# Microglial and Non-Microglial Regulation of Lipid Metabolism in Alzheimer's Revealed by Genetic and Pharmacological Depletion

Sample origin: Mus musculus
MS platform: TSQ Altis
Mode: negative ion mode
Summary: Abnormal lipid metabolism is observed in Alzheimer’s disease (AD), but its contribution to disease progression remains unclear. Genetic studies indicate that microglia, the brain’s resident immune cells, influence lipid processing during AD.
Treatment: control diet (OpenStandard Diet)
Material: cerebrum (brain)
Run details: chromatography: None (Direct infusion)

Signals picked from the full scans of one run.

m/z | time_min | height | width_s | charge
682.0 | 0.37 | 6.4e4 | 7 | -
741.9 | 0.37 | 6.2e4 | 5 | -
609.8 | 0.37 | 5.9e4 | 9 | -
650.3 | 0.37 | 5.8e4 | 10 | -
690.8 | 0.37 | 5.8e4 | 9 | -
977.4 | 0.37 | 5.6e4 | 11 | -
626.9 | 0.37 | 5.6e4 | 25 | -
652.7 | 0.37 | 5.5e4 | 13 | -
692.6 | 0.37 | 5.2e4 | 13 | -
906.8 | 0.37 | 5.1e4 | 10 | -
644.6 | 0.37 | 5.0e4 | 11 | -
641.9 | 0.37 | 4.9e4 | 16 | -
640.4 | 0.37 | 4.9e4 | 15 | -
902.4 | 0.37 | 4.8e4 | 17 | 1
946.4 | 0.37 | 4.7e4 | 12 | -
892.7 | 0.37 | 4.6e4 | 22 | -
856.6 | 0.37 | 4.6e4 | 6 | -
980.2 | 0.37 | 4.5e4 | 15 | -
676.7 | 0.37 | 4.5e4 | 4 | -
936.4 | 0.37 | 4.2e4 | 18 | -
904.5 | 0.37 | 4.1e4 | 19 | -
996.4 | 0.37 | 3.9e4 | 15 | -
868.1 | 0.37 | 3.9e4 | 10 | -
984.1 | 0.37 | 3.7e4 | 6 | -
934.9 | 0.37 | 3.7e4 | 9 | -
955.9 | 0.37 | 3.5e4 | 25 | -
918.0 | 0.37 | 3.2e4 | 3 | -
706.1 | 0.39 | 9.3e4 | 4 | -
807.5 | 0.39 | 8.8e4 | 21 | -
792.1 | 0.39 | 8.6e4 | 6 | -
738.2 | 0.39 | 7.8e4 | 5 | -
680.3 | 0.39 | 7.3e4 | 8 | -
743.6 | 0.39 | 7.1e4 | 13 | -
628.4 | 0.39 | 7.0e4 | 4 | -
610.8 | 0.39 | 6.9e4 | 9 | -
760.2 | 0.39 | 6.9e4 | 6 | -
681.4 | 0.39 | 6.6e4 | 10 | -
600.3 | 0.39 | 6.5e4 | 10 | -
698.5 | 0.39 | 6.3e4 | 8 | -
704.5 | 0.39 | 6.3e4 | 5 | -
614.8 | 0.39 | 6.3e4 | 13 | -
645.5 | 0.39 | 6.2e4 | 8 | -
705.3 | 0.39 | 5.8e4 | 6 | -
651.1 | 0.39 | 5.8e4 | 21 | -
771.0 | 0.39 | 5.7e4 | 11 | -
730.9 | 0.39 | 5.6e4 | 12 | -
697.0 | 0.39 | 5.4e4 | 13 | -
635.6 | 0.39 | 5.4e4 | 10 | -
965.4 | 0.39 | 5.4e4 | 12 | -
814.6 | 0.39 | 5.4e4 | 26 | -
732.1 | 0.39 | 5.3e4 | 5 | -
616.7 | 0.39 | 5.3e4 | 14 | -
602.6 | 0.39 | 5.2e4 | 18 | -
828.6 | 0.39 | 5.2e4 | 14 | -
649.6 | 0.39 | 5.2e4 | 12 | -
648.5 | 0.39 | 5.1e4 | 14 | -
677.6 | 0.39 | 5.1e4 | 9 | -
664.0 | 0.39 | 4.9e4 | 11 | -
941.5 | 0.39 | 4.9e4 | 12 | -
636.3 | 0.39 | 4.7e4 | 18 | -
905.2 | 0.39 | 4.7e4 | 18 | -
970.5 | 0.39 | 4.4e4 | 13 | -
606.2 | 0.39 | 4.3e4 | 8 | -
943.8 | 0.39 | 4.2e4 | 6 | -
714.4 | 0.39 | 4.2e4 | 22 | -
962.6 | 0.39 | 4.2e4 | 14 | -
734.2 | 0.39 | 4.1e4 | 16 | -
803.4 | 0.39 | 4.1e4 | 25 | -
939.2 | 0.39 | 4.1e4 | 10 | -
632.5 | 0.39 | 4.1e4 | 16 | -
910.9 | 0.39 | 4.1e4 | 6 | -
989.6 | 0.39 | 4.1e4 | 6 | 1
986.2 | 0.39 | 3.9e4 | 12 | -
897.4 | 0.39 | 3.9e4 | 14 | -
974.5 | 0.39 | 3.6e4 | 14 | -
916.1 | 0.39 | 3.6e4 | 6 | -
911.5 | 0.39 | 3.5e4 | 8 | -
972.0 | 0.39 | 2.9e4 | 16 | -
669.1 | 0.40 | 7.4e4 | 14 | -
665.6 | 0.40 | 7.2e4 | 28 | -
664.7 | 0.40 | 6.7e4 | 10 | -
661.0 | 0.40 | 6.6e4 | 16 | -
760.8 | 0.40 | 6.2e4 | 10 | -
622.9 | 0.40 | 6.0e4 | 14 | -
863.0 | 0.40 | 5.9e4 | 7 | -
654.2 | 0.40 | 5.8e4 | 14 | -
642.8 | 0.40 | 5.5e4 | 19 | -
756.2 | 0.40 | 5.5e4 | 13 | -
627.4 | 0.40 | 5.4e4 | 4 | -
634.4 | 0.40 | 5.2e4 | 6 | -
901.6 | 0.40 | 5.1e4 | 6 | -
647.8 | 0.40 | 5.1e4 | 5 | -
908.3 | 0.40 | 5.0e4 | 8 | -
611.6 | 0.40 | 4.9e4 | 6 | -
643.9 | 0.40 | 4.9e4 | 8 | -
671.6 | 0.40 | 4.9e4 | 26 | -
721.8 | 0.40 | 4.8e4 | 19 | -
826.2 | 0.40 | 4.4e4 | 6 | 1
924.6 | 0.40 | 4.2e4 | 18 | -
931.0 | 0.40 | 4.1e4 | 7 | -
843.6 | 0.40 | 4.0e4 | 22 | -
944.5 | 0.40 | 3.8e4 | 14 | -
994.4 | 0.40 | 3.6e4 | 9 | -
801.6 | 0.40 | 3.6e4 | 6 | -
913.7 | 0.40 | 3.3e4 | 19 | -
892.1 | 0.40 | 3.1e4 | 7 | -
693.7 | 0.41 | 9.2e4 | 6 | -
786.6 | 0.41 | 7.0e4 | 14 | -
719.8 | 0.41 | 6.4e4 | 14 | -
755.6 | 0.41 | 6.3e4 | 5 | -
655.7 | 0.41 | 5.8e4 | 17 | -
756.6 | 0.41 | 5.7e4 | 13 | -
646.9 | 0.41 | 5.5e4 | 22 | -
783.7 | 0.41 | 5.3e4 | 11 | -
623.8 | 0.41 | 5.1e4 | 14 | -
830.4 | 0.41 | 5.0e4 | 10 | -
882.0 | 0.41 | 5.0e4 | 10 | -
901.1 | 0.41 | 4.3e4 | 8 | -
949.7 | 0.41 | 4.2e4 | 11 | -
870.3 | 0.41 | 3.8e4 | 5 | -
963.2 | 0.41 | 3.4e4 | 6 | -
972.9 | 0.41 | 3.3e4 | 11 | -
984.9 | 0.41 | 2.9e4 | 20 | -
753.8 | 0.43 | 7.7e4 | 7 | -
683.4 | 0.43 | 5.1e4 | 13 | -
802.2 | 0.43 | 4.7e4 | 19 | -
713.9 | 0.43 | 4.4e4 | 10 | -
921.8 | 0.43 | 3.6e4 | 6 | -
969.2 | 0.43 | 3.0e4 | 9 | -
848.5 | 0.44 | 9.8e4 | 22 | -
752.8 | 0.44 | 8.6e4 | 10 | -
600.9 | 0.44 | 7.5e4 | 3 | -
645.9 | 0.44 | 6.0e4 | 4 | -
889.5 | 0.44 | 5.8e4 | 6 | 1
620.1 | 0.44 | 5.4e4 | 10 | -
659.9 | 0.44 | 5.0e4 | 18 | -
805.9 | 0.44 | 4.9e4 | 3 | -
857.2 | 0.44 | 4.4e4 | 7 | -
831.7 | 0.44 | 4.2e4 | 10 | -
826.7 | 0.44 | 4.1e4 | 32 | 1
872.7 | 0.44 | 4.0e4 | 17 | -
912.5 | 0.44 | 3.6e4 | 28 | -
934.2 | 0.44 | 3.4e4 | 5 | -
995.6 | 0.44 | 2.9e4 | 15 | -
693.3 | 0.45 | 1.2e5 | 11 | -
607.2 | 0.45 | 6.1e4 | 6 | -
604.0 | 0.45 | 6.1e4 | 6 | -
614.3 | 0.45 | 5.0e4 | 21 | -
858.4 | 0.45 | 5.0e4 | 9 | -
856.5 | 0.45 | 4.9e4 | 11 | -
732.6 | 0.45 | 4.6e4 | 36 | -
622.4 | 0.45 | 4.2e4 | 22 | -
907.7 | 0.45 | 3.7e4 | 21 | -
785.5 | 0.45 | 3.6e4 | 6 | -
903.6 | 0.45 | 3.5e4 | 14 | -
993.5 | 0.45 | 3.3e4 | 5 | -
682.5 | 0.45 | 3.1e4 | 6 | -
928.3 | 0.45 | 2.6e4 | 5 | -
950.6 | 0.45 | 2.4e4 | 12 | -
725.9 | 0.47 | 7.2e4 | 7 | -
739.4 | 0.47 | 6.4e4 | 22 | 1
667.0 | 0.47 | 5.7e4 | 10 | -
622.0 | 0.47 | 5.3e4 | 30 | -
689.7 | 0.47 | 5.0e4 | 18 | -
819.5 | 0.47 | 4.9e4 | 16 | -
866.1 | 0.47 | 4.7e4 | 12 | -
669.6 | 0.47 | 4.0e4 | 8 | -
873.2 | 0.47 | 3.1e4 | 12 | -
922.9 | 0.47 | 2.7e4 | 15 | -
719.0 | 0.48 | 6.2e4 | 8 | -
914.9 | 0.48 | 5.0e4 | 10 | -
759.3 | 0.48 | 4.8e4 | 9 | -
718.1 | 0.48 | 4.3e4 | 14 | -
643.5 | 0.48 | 4.3e4 | 10 | -
874.2 | 0.48 | 3.3e4 | 9 | -
977.8 | 0.48 | 3.1e4 | 8 | -
989.4 | 0.48 | 2.5e4 | 5 | -
961.7 | 0.48 | 2.2e4 | 6 | -
752.4 | 0.49 | 6.3e4 | 5 | -
613.2 | 0.49 | 6.1e4 | 6 | -
602.0 | 0.49 | 5.8e4 | 7 | -
611.1 | 0.49 | 5.3e4 | 11 | -
847.4 | 0.49 | 4.6e4 | 9 | -
952.2 | 0.49 | 3.3e4 | 6 | -
908.6 | 0.49 | 3.2e4 | 7 | -
970.0 | 0.49 | 2.8e4 | 10 | -
722.5 | 0.51 | 1.3e5 | 11 | -
742.8 | 0.51 | 5.5e4 | 6 | -
782.5 | 0.51 | 5.3e4 | 20 | -
638.9 | 0.51 | 5.2e4 | 14 | -
819.8 | 0.51 | 5.1e4 | 22 | -
967.8 | 0.51 | 2.5e4 | 6 | -
807.8 | 0.52 | 6.6e4 | 20 | -
798.0 | 0.52 | 6.2e4 | 11 | -
715.2 | 0.52 | 6.2e4 | 5 | -
912.0 | 0.52 | 6.1e4 | 6 | -
624.9 | 0.52 | 6.1e4 | 22 | -
689.2 | 0.52 | 5.5e4 | 10 | -
623.2 | 0.52 | 4.6e4 | 21 | -
634.6 | 0.52 | 4.4e4 | 7 | -
